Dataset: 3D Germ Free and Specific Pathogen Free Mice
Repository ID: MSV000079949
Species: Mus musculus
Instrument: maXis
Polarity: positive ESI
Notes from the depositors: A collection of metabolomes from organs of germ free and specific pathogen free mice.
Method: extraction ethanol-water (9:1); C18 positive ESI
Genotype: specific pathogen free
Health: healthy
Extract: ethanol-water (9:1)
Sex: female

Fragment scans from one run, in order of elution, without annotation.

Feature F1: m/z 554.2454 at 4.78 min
113.0573:8
145.0174:7
148.0009:17
187.0606:7
295.9407:7
316.8956:8
492.7357:8
502.2757:11
536.2374:10
554.2446:100

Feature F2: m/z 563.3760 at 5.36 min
149.0575:14
151.0542:14
235.0884:14
320.1495:15
346.8958:14
356.8854:13
368.8164:16
384.8801:14
402.0829:15
563.3780:100

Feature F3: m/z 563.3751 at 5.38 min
120.0812:11
191.1446:11
239.0270:11
305.1002:14
324.9150:11
388.2642:11
400.8636:14
400.9114:11
501.0131:12
563.3799:100

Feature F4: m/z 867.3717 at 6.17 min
233.1653:5
289.1575:6
354.8817:5
437.1895:7
438.1938:8
453.1652:100
454.1693:25
455.1655:15
572.3610:4
784.2011:4

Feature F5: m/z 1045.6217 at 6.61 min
104.1075:27
184.0710:18
520.3349:100
521.3445:30
522.3596:20
524.2618:20
542.3196:61
544.3374:81
545.3454:64
568.3305:19

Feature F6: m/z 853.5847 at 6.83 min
50.0121:14
56.9710:15
175.1325:16
176.1325:14
459.2504:29
496.3391:25
518.3220:24
519.3271:30
579.7328:15
853.5860:100

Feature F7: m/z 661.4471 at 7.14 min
104.1069:13
184.0795:15
233.9862:14
286.9821:13
333.2704:12
388.1430:13
401.1346:13
436.1708:13
532.4371:14
661.4481:100

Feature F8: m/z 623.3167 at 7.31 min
184.0699:35
265.0092:53
283.0176:64
341.3029:43
342.3068:16
357.0479:24
443.2562:35
461.2581:25
462.2611:19
623.3181:100

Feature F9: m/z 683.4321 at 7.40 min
133.0866:13
139.0220:13
337.1059:13
354.2347:16
368.2586:13
400.0043:13
544.0535:14
637.5208:15
680.4717:14
683.4343:100

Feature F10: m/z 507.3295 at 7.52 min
139.0266:13
171.0880:12
182.0486:13
238.8424:16
253.1072:13
277.2129:12
311.1643:12
357.0949:13
367.3130:12
507.3285:100

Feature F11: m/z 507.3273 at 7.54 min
113.0932:9
115.9693:12
150.1073:9
176.1535:11
231.0666:11
241.1859:12
346.2435:9
373.3107:9
455.9468:11
507.3280:100

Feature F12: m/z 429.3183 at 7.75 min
93.0718:8
94.0754:7
121.1027:6
193.0843:6
236.1224:6
269.2256:6
324.3256:11
371.1659:11
376.2359:7
429.3185:100

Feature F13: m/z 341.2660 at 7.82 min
76.8944:9
107.0870:9
109.1013:13
128.9794:10
131.0807:8
205.0304:10
263.9095:9
270.2768:9
296.3052:9
341.2646:100

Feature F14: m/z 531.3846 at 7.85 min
115.0196:13
236.1285:12
237.0026:13
281.1353:13
298.1674:14
311.2063:12
355.2303:13
365.1862:12
365.2698:13
531.3852:100

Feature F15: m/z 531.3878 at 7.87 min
109.1021:14
143.0172:12
164.9177:11
238.8612:9
243.0856:9
254.9864:9
358.1292:10
365.1929:10
478.2303:8
531.3850:100

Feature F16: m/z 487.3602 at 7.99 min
190.1182:9
255.1515:11
263.1901:11
272.1791:10
291.2238:9
301.1410:9
371.2403:9
376.2339:10
469.3278:9
487.3589:100

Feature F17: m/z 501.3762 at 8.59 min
58.0670:6
87.0436:5
123.0795:6
163.1151:5
167.0791:6
222.0522:6
228.2262:6
332.2003:5
371.3472:5
501.3758:100

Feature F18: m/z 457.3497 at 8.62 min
114.0658:4
137.1324:5
196.1682:4
269.2258:4
284.9617:4
293.2286:4
427.1508:4
441.3045:4
455.3325:4
457.3498:100

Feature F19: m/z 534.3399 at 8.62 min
113.0574:4
143.0156:17
161.0285:4
321.2421:4
348.1999:4
350.1686:5
421.3450:5
422.2191:14
478.2802:4
534.3391:100

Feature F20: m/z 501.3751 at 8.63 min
89.1013:11
147.0401:9
151.0980:10
179.1025:10
193.0457:11
195.0672:12
223.1735:10
241.0721:9
330.1134:10
501.3767:100

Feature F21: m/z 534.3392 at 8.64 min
115.0201:6
143.0156:17
369.2095:7
422.2133:15
423.2152:6
478.2734:6
479.2879:6
497.2750:7
532.3550:8
534.3403:100

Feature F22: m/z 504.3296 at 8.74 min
109.9404:13
176.0720:13
178.1407:12
208.1294:22
223.1477:15
236.1255:15
237.9648:14
242.2123:14
392.1997:28
504.3346:100

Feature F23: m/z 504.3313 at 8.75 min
182.1242:17
192.1412:16
194.9953:18
197.0828:27
208.1345:24
237.1301:17
347.1942:16
392.2049:40
487.3815:17
504.3330:100

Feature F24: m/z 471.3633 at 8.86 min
137.1369:9
142.9446:10
162.0505:8
231.0970:12
236.1680:10
243.9725:9
311.2941:9
314.2295:11
432.7849:9
471.3653:100

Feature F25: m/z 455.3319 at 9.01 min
137.1320:9
145.0961:8
149.1273:10
190.9958:8
207.1789:9
209.0372:11
283.2588:10
311.9920:9
317.3199:10
455.3331:100

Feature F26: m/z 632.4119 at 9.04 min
269.1044:10
348.1389:9
460.2634:15
520.2881:15
521.2906:10
572.3857:10
573.3907:11
574.4099:9
576.3875:14
632.4118:100

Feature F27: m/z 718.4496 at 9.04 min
184.0744:15
334.1518:18
375.1562:14
547.3015:18
606.3301:17
658.4229:25
659.4291:23
715.4411:16
716.4468:17
718.4479:100

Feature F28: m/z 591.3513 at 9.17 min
188.1059:25
189.0892:16
235.1326:32
281.1405:19
304.1439:16
322.1630:19
327.2307:25
345.2170:15
531.3272:15
591.3528:100

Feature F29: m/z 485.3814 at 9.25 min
97.1015:8
179.0625:8
184.2089:7
255.2308:8
256.2576:7
369.0870:9
378.6768:7
482.2946:6
483.2467:6
485.3820:100

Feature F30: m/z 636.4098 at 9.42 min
131.1285:16
193.0843:17
203.1618:16
205.1358:17
211.0964:100
251.0948:21
272.1703:17
337.1965:18
538.4853:16
636.4171:25

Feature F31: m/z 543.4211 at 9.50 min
183.0651:29
225.0664:12
240.1257:11
258.1346:31
281.1493:12
296.1875:11
329.9872:11
370.2601:19
371.1563:11
543.4247:100

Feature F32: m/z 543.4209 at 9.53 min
128.0825:14
167.0719:24
183.0656:17
185.0786:27
258.1342:14
264.1261:19
370.2611:19
482.3809:13
483.3936:16
543.4202:100

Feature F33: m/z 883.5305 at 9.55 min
152.1013:11
166.0016:11
302.8264:13
415.1630:16
472.2393:17
473.2480:13
551.3483:19
592.1421:11
610.1946:12
883.5255:100

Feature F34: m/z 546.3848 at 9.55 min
139.0746:41
167.0735:40
185.0810:84
225.0712:50
311.2169:41
432.2406:44
434.2484:96
543.4232:58
544.3694:67
544.4283:100

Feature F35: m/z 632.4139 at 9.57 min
87.0437:11
211.0963:12
266.1393:17
293.1769:21
306.1274:11
460.2730:10
516.3145:10
572.3917:15
573.3951:15
632.4136:100

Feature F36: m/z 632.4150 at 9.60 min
293.1702:19
309.1538:14
319.2540:15
429.2822:15
463.3725:16
465.3088:19
547.1981:14
572.3934:22
630.3912:16
632.4127:100

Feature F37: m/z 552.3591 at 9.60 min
165.0557:45
183.0650:100
189.0155:33
221.0437:40
439.2320:38
491.3199:49
549.3387:47
550.3379:29
550.6282:64
552.3572:72

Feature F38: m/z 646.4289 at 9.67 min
235.1615:14
241.1021:14
280.1549:27
283.1123:13
298.1610:11
474.2823:14
534.3065:18
586.4098:26
644.4115:18
646.4290:100

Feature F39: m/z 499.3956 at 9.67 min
87.0529:11
179.1477:14
247.1656:11
266.8305:14
316.8605:12
344.1205:12
389.2950:14
395.1609:13
443.0056:13
499.3962:100

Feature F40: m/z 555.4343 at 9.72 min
151.0744:15
163.1108:16
181.1236:47
208.1328:29
234.1124:14
236.1294:100
237.1288:17
334.1294:15
386.2316:12
446.2514:26

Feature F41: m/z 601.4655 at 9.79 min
135.0455:10
255.1455:10
269.0892:10
304.1813:11
305.1771:13
313.2023:11
385.3015:11
436.2045:12
484.5507:10
601.4626:100

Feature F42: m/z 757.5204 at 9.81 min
117.0953:34
118.0986:16
184.0738:100
185.0787:34
185.1409:17
244.1676:23
291.2155:19
302.2037:17
755.0392:18
755.5395:23

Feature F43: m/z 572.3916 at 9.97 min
177.0926:11
248.1259:24
266.1383:29
267.1405:11
400.2439:22
460.2660:34
461.2788:13
512.3714:24
513.3748:10
572.3915:100

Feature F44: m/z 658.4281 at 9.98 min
228.1358:20
274.1463:26
280.1562:18
487.3228:19
551.3232:22
577.4641:33
578.4583:17
599.4387:29
655.4887:23
658.4295:100

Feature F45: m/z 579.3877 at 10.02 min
47.0736:19
123.1546:17
237.1531:16
243.1445:19
282.2703:16
316.0968:16
467.2578:24
468.2601:28
577.3659:52
579.3866:100

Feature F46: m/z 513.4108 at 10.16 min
118.0812:10
184.9056:12
221.1617:10
258.1768:11
309.2216:8
318.7883:10
411.2645:9
479.2218:9
511.3485:9
513.4113:100

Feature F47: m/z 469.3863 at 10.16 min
88.9362:10
121.0678:11
139.1158:9
153.0050:9
162.0102:10
208.1964:10
275.2771:10
281.1790:11
284.8307:11
469.3836:100

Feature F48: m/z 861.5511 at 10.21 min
415.1754:64
416.1806:27
471.2361:74
472.2431:29
527.3010:100
528.3041:25
563.2275:25
581.2389:48
675.3511:24
731.4160:26

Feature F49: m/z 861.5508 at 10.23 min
415.1757:74
416.1773:25
471.2371:62
472.2437:27
527.3004:100
528.3036:25
563.2281:20
581.2405:25
582.2452:20
731.4183:23

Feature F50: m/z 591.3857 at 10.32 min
177.0840:22
211.0588:57
213.0738:22
310.3092:33
327.3365:20
335.2191:21
479.2596:52
481.2704:27
531.3600:26
591.3865:100

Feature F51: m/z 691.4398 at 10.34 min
251.0889:11
309.1506:9
576.3531:12
628.4567:15
629.4625:17
633.4506:9
687.4364:11
688.4749:100
689.4772:66
691.4394:28

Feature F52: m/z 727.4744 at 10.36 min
156.0891:6
203.1246:9
230.1464:6
663.4536:7
685.1158:6
685.4313:100
686.4412:62
687.4448:19
711.5516:8
727.4653:13

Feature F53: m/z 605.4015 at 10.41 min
207.0638:20
209.0808:20
225.0718:51
490.3072:20
493.2802:34
494.2906:32
545.3857:33
602.4384:88
603.4446:49
605.4019:100

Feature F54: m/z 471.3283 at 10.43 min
160.1118:32
172.1138:19
205.1957:19
244.1466:21
288.2246:30
288.2495:22
316.2538:21
362.2350:29
469.3839:30
471.3292:100

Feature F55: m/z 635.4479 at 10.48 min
107.9631:17
134.8837:12
176.0694:15
410.1747:13
521.3091:13
522.3121:23
523.3326:30
604.8940:12
633.4381:48
635.4506:100

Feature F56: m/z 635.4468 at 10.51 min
158.9630:11
231.1242:11
470.1825:10
510.6110:11
521.3079:13
522.3060:11
523.3245:23
632.4238:12
633.4367:35
635.4506:100

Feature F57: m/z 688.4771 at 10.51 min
197.0263:12
251.0883:12
569.3076:12
610.4570:11
626.4406:22
627.4451:11
628.4547:13
685.4354:42
686.4472:82
688.4734:100

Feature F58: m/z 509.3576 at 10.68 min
88.0756:19
127.0717:18
170.9601:18
206.9755:19
311.1125:18
371.1621:22
397.2332:25
463.3013:17
507.2931:19
509.3596:100

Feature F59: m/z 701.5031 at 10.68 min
184.8859:11
200.8641:12
235.0536:11
257.0336:11
259.1348:11
375.1816:15
460.3196:12
589.3090:16
698.4467:19
701.5007:100

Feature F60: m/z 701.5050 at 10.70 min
158.1268:12
307.9707:12
359.1785:11
385.2882:11
454.9750:12
459.3124:12
698.9465:15
699.4288:17
699.9820:12
701.5042:100

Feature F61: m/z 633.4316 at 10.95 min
87.0472:12
133.0887:11
242.8527:11
244.9949:11
357.1472:12
400.3577:13
521.3065:25
522.6017:12
630.5155:12
633.4266:100

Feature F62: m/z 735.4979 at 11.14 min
87.0454:20
157.1212:18
237.0753:27
239.0936:21
240.0944:23
279.0849:18
731.5220:18
732.5289:28
733.4848:54
735.4929:100

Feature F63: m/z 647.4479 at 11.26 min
211.0573:18
229.0663:23
283.9057:16
286.1404:18
350.1632:16
378.2207:16
419.3441:12
475.2963:13
518.3535:15
647.4481:100

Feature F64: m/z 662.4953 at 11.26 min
107.9652:9
226.9553:10
235.9790:8
345.1798:9
420.3094:8
466.3120:9
551.3763:23
592.4381:10
660.4420:9
662.4976:100

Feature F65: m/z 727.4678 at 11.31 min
81.0309:23
124.0472:24
258.1645:28
267.2848:26
268.8470:22
294.1358:40
353.8004:23
362.2821:24
430.9793:25
685.4302:100

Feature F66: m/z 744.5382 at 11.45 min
157.1224:6
223.0959:7
229.1385:9
251.0919:14
273.1971:5
308.1554:6
685.5228:6
741.4481:5
742.5233:12
744.5392:100

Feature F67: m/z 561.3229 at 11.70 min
140.0782:16
176.0660:12
201.0529:14
213.0218:14
214.0908:12
326.9018:12
353.2838:13
559.3743:47
559.5130:100
561.3254:59

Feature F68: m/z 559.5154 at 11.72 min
124.0896:23
193.0099:19
215.1052:19
291.7873:22
299.1265:20
327.1550:19
363.1689:20
557.4456:30
557.4911:23
559.5193:100

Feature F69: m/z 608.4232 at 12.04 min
220.1765:7
280.2845:10
282.3166:22
325.1855:9
388.9442:8
407.1186:8
466.9755:11
520.5851:10
605.4132:9
608.4223:100

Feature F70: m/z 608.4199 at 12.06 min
60.0268:9
82.9481:9
244.1283:9
282.3160:28
283.3130:20
520.5847:16
563.2635:11
605.4128:17
606.3745:9
608.4197:100

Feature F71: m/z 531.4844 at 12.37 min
96.9199:12
107.9672:12
158.9475:12
158.9630:14
177.0149:13
226.9448:12
327.1584:15
529.4564:16
529.8210:14
531.4806:100

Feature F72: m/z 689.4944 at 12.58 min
178.0236:25
190.8750:17
193.0812:18
325.1544:21
551.2957:19
577.3635:25
578.3628:26
621.0990:17
685.4408:31
689.4957:100

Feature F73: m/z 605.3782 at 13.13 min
143.0194:14
161.0247:13
193.0150:15
282.3144:25
303.2450:15
352.1349:15
537.3923:100
538.3917:46
539.3870:24
603.4037:45

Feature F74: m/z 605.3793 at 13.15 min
90.9777:10
135.0078:9
196.8026:9
226.9539:12
403.1497:9
537.3926:100
538.3992:36
539.3827:13
603.3969:11
603.4288:16

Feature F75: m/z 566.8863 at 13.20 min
51.0236:14
90.9756:58
135.0010:15
158.9624:68
159.9717:14
225.2265:15
226.9514:100
262.0520:15
283.2786:14
535.3792:15
